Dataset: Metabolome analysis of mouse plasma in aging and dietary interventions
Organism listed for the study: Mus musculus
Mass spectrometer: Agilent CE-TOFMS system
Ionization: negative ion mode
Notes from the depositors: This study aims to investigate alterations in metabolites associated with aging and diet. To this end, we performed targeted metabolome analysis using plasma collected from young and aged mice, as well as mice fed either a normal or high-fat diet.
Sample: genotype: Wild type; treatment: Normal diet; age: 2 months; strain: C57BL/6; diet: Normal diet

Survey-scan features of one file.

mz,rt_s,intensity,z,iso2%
91.004,7,7.6e3,-,-
60.569,10,3.9e3,-,-
120.735,10,3.5e3,-,-
121.420,11,2.2e3,-,-
77.023,11,1.5e3,-,-
120.174,12,8.5e3,-,-
59.950,12,7.9e3,-,-
121.208,12,2.6e3,-,-
61.903,12,1.5e3,-,-
59.983,13,1.3e4,-,-
60.415,13,4.8e3,-,-
137.044,13,2.2e3,-,-
120.837,13,3.1e3,-,-
61.715,13,1.6e3,-,-
59.689,14,1.4e4,-,-
118.407,14,2.1e3,-,-
59.923,17,8.3e3,-,-
124.036,17,3.4e3,-,-
118.768,17,1.8e3,-,-
61.761,17,1.6e3,-,-
119.688,17,1.3e4,-,-
58.696,17,4.2e3,-,-
92.192,17,3.8e3,-,-
118.325,17,2.2e3,-,-
61.793,18,1.6e3,-,-
58.839,19,4.3e3,-,-
58.634,19,3.9e3,-,-
120.869,19,2.9e3,-,-
137.048,19,2.2e3,-,-
61.109,19,2.7e3,-,-
194.984,20,1.8e3,-,-
61.090,21,3.3e3,-,-
61.701,21,1.5e3,-,-
61.213,21,2.5e3,-,-
61.400,21,2.1e3,-,-
92.493,21,1.6e3,-,-
60.668,22,3.5e3,-,-
77.997,22,3.0e3,-,-
121.908,22,1.5e3,-,-
58.714,23,4.4e3,-,-
